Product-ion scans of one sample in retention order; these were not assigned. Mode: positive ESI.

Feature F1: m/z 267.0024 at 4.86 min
**main peaks [over 15%]** 167.097; 124.054; 124.090
**other peaks [up to 15%]** 120.091; 96.059; 238.173; 168.101; 199.971; 197.973; 110.074; 125.057; 181.077

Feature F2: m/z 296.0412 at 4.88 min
**main peaks [over 15%]** 167.096; 124.090; 110.074; 102.058; 96.058; 141.117; 278.890
**other peaks [up to 15%]** 197.972; 241.088; 199.970; 84.083; 289.021; 120.084; 169.112; 168.100; 137.085; 276.892; 280.889; 95.063; 97.065; 154.137; 290.020; 98.074; 122.075; 125.091; 214.983; 93.060; 274.044

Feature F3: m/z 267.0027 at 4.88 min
**main peaks [over 15%]** 167.097; 124.090; 124.054
**other peaks [up to 15%]** 238.171; 96.058; 120.090; 168.100; 110.074; 199.970; 197.973

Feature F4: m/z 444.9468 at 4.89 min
**main peaks [over 15%]** 110.074; 167.097; 120.084; 124.090; 98.074; 127.101; 442.082; 97.066; 93.060
**other peaks [up to 15%]** 96.058; 137.085; 168.100; 442.958; 122.074; 443.086; 111.077; 154.138; 102.058; 436.445; 435.445; 141.117; 153.080; 121.087; 155.095; 436.951; 140.085; 125.087; 109.065

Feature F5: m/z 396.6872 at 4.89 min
**main peaks [over 15%]** 167.097; 110.074; 124.090
**other peaks [up to 15%]** 102.058; 141.117; 168.100; 98.074; 127.101; 96.058; 116.073; 394.056; 394.950; 122.075; 395.054; 120.084; 320.030; 97.066; 291.116; 84.047; 111.078; 193.103; 153.081; 280.183; 278.891; 95.063; 154.138

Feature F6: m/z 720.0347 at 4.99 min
**main peaks [over 15%]** 395.154; 720.031; 363.129; 718.033; 396.157
**other peaks [up to 15%]** 364.132; 167.092; 703.005; 397.160; 688.005

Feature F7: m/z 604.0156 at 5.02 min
**main peaks [over 15%]** 464.982; 462.984; 466.980; 604.011; 465.985
**other peaks [up to 15%]** 602.014; 167.092; 463.987; 467.983; 110.071; 124.086; 601.954

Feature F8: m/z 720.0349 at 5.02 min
**main peaks [over 15%]** 395.154; 720.030; 363.128; 718.032; 396.157
**other peaks [up to 15%]** 364.131; 167.092; 688.005; 409.951; 377.143; 397.160; 378.946; 110.071; 717.803; 686.008; 690.003

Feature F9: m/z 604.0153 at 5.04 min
**main peaks [over 15%]** 464.981; 462.983; 466.980; 604.011; 465.985
**other peaks [up to 15%]** 602.013; 463.987; 467.983; 167.092; 110.071

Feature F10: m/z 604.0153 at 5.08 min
**main peaks [over 15%]** 464.981; 462.983; 466.979; 604.011; 465.985
**other peaks [up to 15%]** 602.012; 463.986; 467.982; 167.092; 110.071; 124.086

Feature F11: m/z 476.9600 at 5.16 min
**main peaks [over 15%]** 95.061; 476.959; 138.066; 112.087; 474.961; 294.879
**other peaks [up to 15%]** 165.077; 296.877; 292.881; 96.063; 458.949; 167.093; 110.071; 139.069; 68.050; 82.053; 456.951; 460.947; 278.884; 124.087

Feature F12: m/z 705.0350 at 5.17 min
**main peaks [over 15%]** 705.033; 348.131; 366.141; 703.036; 167.093; 309.120; 296.112; 322.151; 305.125; 324.119; 340.162
**other peaks [up to 15%]** 349.133; 367.143; 409.147; 381.141; 323.136; 199.119; 687.023; 110.072; 688.014; 124.087; 291.110; 393.151; 375.142; 294.878; 278.101; 689.021; 306.110

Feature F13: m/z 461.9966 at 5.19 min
**main peaks [over 15%]** 167.093; 124.088; 461.998
**other peaks [up to 15%]** 141.114; 460.000; 168.096; 96.056; 110.072

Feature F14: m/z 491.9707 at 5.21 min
**main peaks [over 15%]** 110.072; 491.974; 167.094; 489.976
**other peaks [up to 15%]** 124.088; 153.078; 98.072; 111.075; 109.065; 96.057; 127.099; 168.097; 97.064; 141.115; 83.061

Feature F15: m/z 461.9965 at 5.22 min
**main peaks [over 15%]** 167.094; 124.088; 462.000
**other peaks [up to 15%]** 141.115; 460.001; 168.097; 96.057; 110.073

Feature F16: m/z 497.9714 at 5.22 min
**main peaks [over 15%]** 167.094; 110.072; 496.005; 159.078; 494.969; 70.066; 111.075; 124.088; 294.882; 434.941; 168.097; 113.072; 116.072; 296.880; 432.943
**other peaks [up to 15%]** 292.883; 436.939; 133.098; 157.110; 98.062; 96.057; 319.876; 115.088; 153.078; 127.099; 200.117; 171.125; 141.115

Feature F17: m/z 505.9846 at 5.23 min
**main peaks [over 15%]** 124.088; 505.990; 167.094; 503.992; 110.072; 96.056; 141.115
**other peaks [up to 15%]** 97.064; 122.072; 294.881; 125.091; 210.100; 194.105; 292.883; 296.879; 168.097; 82.066

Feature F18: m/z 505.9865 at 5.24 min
**main peaks [over 15%]** 124.088; 505.991; 167.094; 503.992; 110.072; 96.057; 141.115; 97.064; 122.072; 294.882
**other peaks [up to 15%]** 125.091; 210.100; 194.105; 292.884; 296.880; 168.097; 82.066; 80.050; 111.076; 123.079; 487.979; 278.886

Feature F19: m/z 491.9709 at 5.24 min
**main peaks [over 15%]** 110.072; 491.974; 167.094; 489.976
**other peaks [up to 15%]** 153.078; 124.088; 111.075; 98.072; 109.064; 127.099; 96.057; 168.097; 141.115; 97.064

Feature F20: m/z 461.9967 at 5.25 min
**main peaks [over 15%]** 167.094; 124.088; 462.000
**other peaks [up to 15%]** 110.072; 141.115; 460.003; 96.057; 168.097; 140.119; 125.091

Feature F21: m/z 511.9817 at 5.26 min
**main peaks [over 15%]** 508.991; 124.088; 509.989; 125.091; 167.094; 168.097; 96.057
**other peaks [up to 15%]** 110.072; 511.984; 296.879; 141.115; 97.063; 111.075; 297.883; 122.072; 142.117; 294.881; 123.076; 98.068; 347.872; 86.061; 507.988; 194.106; 195.107

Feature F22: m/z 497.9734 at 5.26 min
**main peaks [over 15%]** 496.005; 110.072; 167.094; 494.972; 157.110; 124.088; 294.881; 98.061
**other peaks [up to 15%]** 111.075; 159.078; 296.880; 200.116; 168.098; 70.066; 96.057; 319.878; 434.941; 72.082; 97.077; 113.072; 114.104; 115.087; 131.130; 171.125; 116.072; 153.078; 332.861; 278.886

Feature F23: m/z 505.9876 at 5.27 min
**main peaks [over 15%]** 167.094; 124.088; 505.993; 503.992; 110.072; 96.057; 141.115; 97.064; 122.072; 294.882; 125.091; 194.105
**other peaks [up to 15%]** 210.100; 292.884; 296.880; 168.097; 82.066; 80.051; 111.076; 123.079; 487.979; 278.886; 83.049; 142.117; 140.107; 107.061; 139.099

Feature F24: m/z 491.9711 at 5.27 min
**main peaks [over 15%]** 110.072; 491.974; 167.094; 489.976
**other peaks [up to 15%]** 124.088; 153.079; 111.075; 98.072; 109.065; 127.099; 96.057; 168.097; 141.115; 97.064; 294.882

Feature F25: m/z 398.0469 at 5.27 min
**main peaks [over 15%]** 398.050; 124.088; 167.094; 96.057; 110.072
**other peaks [up to 15%]** 120.082; 97.064; 125.091; 82.066; 168.096; 93.059; 150.068; 122.072

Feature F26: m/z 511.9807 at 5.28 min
**main peaks [over 15%]** 508.991; 124.088; 509.991; 125.091; 167.094; 168.097
**other peaks [up to 15%]** 96.057; 110.072; 97.062; 141.115; 296.880; 511.985; 111.075; 297.883; 122.072; 142.117; 123.076; 98.068; 195.108; 507.989; 194.106; 211.102

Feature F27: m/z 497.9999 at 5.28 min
**main peaks [over 15%]** 496.006; 498.004; 167.094; 124.088; 110.072; 157.110; 98.061; 294.882
**other peaks [up to 15%]** 494.969; 200.116; 296.880; 171.125; 96.056; 159.078; 168.097; 111.075; 141.115; 70.066; 114.104; 292.882; 97.077; 131.131; 319.878; 434.942; 72.082; 115.089; 122.072; 87.080

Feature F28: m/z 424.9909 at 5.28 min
**main peaks [over 15%]** 424.993; 422.995; 124.088; 167.094
**other peaks [up to 15%]** 72.082; 110.073; 96.057

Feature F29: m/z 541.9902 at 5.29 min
**main peaks [over 15%]** 539.996; 541.993; 122.072; 506.975; 126.104; 138.067; 70.066; 123.075; 110.073
**other peaks [up to 15%]** 113.072; 201.100; 319.877; 181.074; 294.882; 538.993; 167.094; 521.977; 183.089; 140.083; 507.975; 155.094; 321.875; 296.880; 114.056; 80.051; 244.108; 83.061; 96.046

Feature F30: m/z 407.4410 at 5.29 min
**main peaks [over 15%]** 127.099; 98.072; 110.072; 116.072; 407.443; 276.888; 278.887; 88.040; 167.094; 238.001
**other peaks [up to 15%]** 376.952; 398.439; 397.439; 399.436; 197.969; 124.088; 316.920; 97.065; 128.101; 405.446; 111.074

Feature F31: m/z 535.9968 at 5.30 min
**main peaks [over 15%]** 122.073; 503.975; 110.073; 501.977; 505.973
**other peaks [up to 15%]** 80.051; 123.075; 504.978; 536.001; 502.979; 506.976; 138.068

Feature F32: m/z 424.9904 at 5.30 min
**main peaks [over 15%]** 424.993; 422.995; 124.088; 167.094
**other peaks [up to 15%]** 110.073; 96.057; 72.081; 353.040

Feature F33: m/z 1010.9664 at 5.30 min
**main peaks [over 15%]** 505.990; 503.992; 507.988; 167.094; 506.993; 141.115
**other peaks [up to 15%]** 124.088; 504.995; 508.991; 122.072; 110.072; 194.105; 294.881

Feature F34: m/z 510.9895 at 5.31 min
**main peaks [over 15%]** 124.088; 507.989; 508.991; 167.094; 110.072; 96.056; 141.115; 296.879; 97.064
**other peaks [up to 15%]** 125.091; 122.072; 168.097; 194.105; 210.100; 82.066; 111.076; 489.977; 280.884; 297.883; 142.117

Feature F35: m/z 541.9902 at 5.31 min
**main peaks [over 15%]** 539.995; 122.072; 541.994; 506.977; 126.104; 123.075; 70.066; 201.100
**other peaks [up to 15%]** 110.072; 140.083; 538.994; 113.072; 138.067; 294.881; 167.094; 521.981; 507.978; 80.051; 319.876; 183.089; 296.879; 181.073; 124.087; 95.061; 157.109; 244.106; 523.984; 505.974

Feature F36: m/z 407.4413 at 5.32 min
**main peaks [over 15%]** 127.099; 98.072; 110.072; 116.072; 407.443; 167.095; 276.888; 253.108; 278.887; 88.040; 398.436
**other peaks [up to 15%]** 238.001; 397.439

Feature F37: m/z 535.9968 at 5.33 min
**main peaks [over 15%]** 122.072; 503.974; 501.976; 110.073; 505.973
**other peaks [up to 15%]** 80.051; 123.075; 504.977; 536.001; 502.979; 506.975; 96.057

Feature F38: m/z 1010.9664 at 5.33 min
**main peaks [over 15%]** 505.990; 503.992; 507.988; 167.094; 506.993; 141.115
**other peaks [up to 15%]** 124.088; 504.995; 508.991; 122.072; 110.073; 194.105; 294.882

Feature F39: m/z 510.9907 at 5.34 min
**main peaks [over 15%]** 124.088; 507.989; 508.991; 167.094; 110.072; 96.057; 141.115; 296.879; 97.064
**other peaks [up to 15%]** 125.091; 122.072; 168.097; 194.105; 210.100; 82.066; 111.076; 489.977; 280.884; 297.883; 142.117

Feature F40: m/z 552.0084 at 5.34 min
**main peaks [over 15%]** 122.072; 197.105; 110.072; 167.094; 536.986; 183.089; 503.975
**other peaks [up to 15%]** 124.088; 521.985; 504.960; 534.988; 549.983; 536.000; 80.050; 211.084; 501.978; 502.962; 519.987; 149.083; 137.084; 155.085; 98.061; 534.003; 113.072; 294.882; 165.078; 112.051; 96.057

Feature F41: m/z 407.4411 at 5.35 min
**main peaks [over 15%]** 127.099; 110.072; 98.072; 167.095; 116.072; 253.108; 124.088; 407.445; 278.887; 276.889

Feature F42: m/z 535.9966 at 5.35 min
**main peaks [over 15%]** 122.073; 503.975; 110.072; 501.976; 505.973
**other peaks [up to 15%]** 80.051; 504.977; 123.075; 536.001; 502.980; 506.976

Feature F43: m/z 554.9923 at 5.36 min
**main peaks [over 15%]** 122.072; 197.105; 554.995; 110.072; 536.986; 183.090; 552.998
**other peaks [up to 15%]** 503.973; 504.960; 167.094; 80.050; 521.985; 534.987; 536.000; 155.084; 137.083; 505.971; 123.057; 522.970; 538.985; 502.961; 112.052; 523.982; 506.960; 537.995; 123.074; 140.083; 113.072

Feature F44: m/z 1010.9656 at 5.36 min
**main peaks [over 15%]** 505.990; 503.992; 507.988; 167.094; 506.993
**other peaks [up to 15%]** 141.115; 124.088; 504.995; 508.991; 122.072; 194.105; 110.072; 294.881

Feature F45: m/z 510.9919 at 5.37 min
**main peaks [over 15%]** 124.088; 507.989; 508.991; 167.094; 110.072; 96.057; 141.115; 296.879; 97.064
**other peaks [up to 15%]** 125.091; 122.072; 168.097; 194.105; 210.100; 82.066; 111.076; 489.978; 280.884; 297.883; 142.118

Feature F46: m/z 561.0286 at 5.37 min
**main peaks [over 15%]** 167.094; 124.088; 561.032
**other peaks [up to 15%]** 141.115; 168.098; 110.073; 559.036; 136.087; 122.072; 96.057; 223.122

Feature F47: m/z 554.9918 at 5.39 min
**main peaks [over 15%]** 122.072; 197.105; 554.996; 110.072; 552.997; 522.969
**other peaks [up to 15%]** 503.975; 490.944; 137.083; 183.089; 155.084; 536.000; 80.050; 521.983; 520.971; 524.969; 112.052; 536.987; 198.108; 123.075; 505.972; 167.094; 123.057; 165.079; 537.998; 488.946; 501.977; 98.061

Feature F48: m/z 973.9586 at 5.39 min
**main peaks [over 15%]** 505.990; 503.992; 507.988; 167.094; 506.993; 141.115
**other peaks [up to 15%]** 124.088; 504.996; 122.072; 508.991; 110.072; 194.106; 294.882

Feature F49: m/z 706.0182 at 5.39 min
**main peaks [over 15%]** 367.129; 706.024; 349.118; 704.026
**other peaks [up to 15%]** 368.132; 297.099; 167.094; 341.150; 324.122; 310.108; 410.135; 394.138; 703.026; 306.111; 124.088; 363.133; 321.122; 505.991; 350.122; 110.073; 366.143; 364.133

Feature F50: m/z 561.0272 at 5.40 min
**main peaks [over 15%]** 167.094; 124.088
**other peaks [up to 15%]** 561.032; 168.097; 559.034; 110.073; 141.115; 136.089; 122.072; 96.057; 558.001; 493.943; 525.972; 180.115

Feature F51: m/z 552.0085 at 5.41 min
**main peaks [over 15%]** 122.073; 197.105; 110.073; 503.974; 167.094
**other peaks [up to 15%]** 522.970; 536.001; 124.088; 149.084; 490.943; 80.050; 549.982; 501.977; 155.084; 211.085; 534.003; 520.973; 137.083; 552.013; 521.983; 183.089; 294.882; 112.052; 96.057; 140.083; 488.945; 126.068; 98.061

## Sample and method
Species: Suberea (sponge)
Method: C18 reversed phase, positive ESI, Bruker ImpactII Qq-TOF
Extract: dichloromethane-methanol (1:1)
Material: frozen sponge tissue
Setting: Solomon Islands
Title: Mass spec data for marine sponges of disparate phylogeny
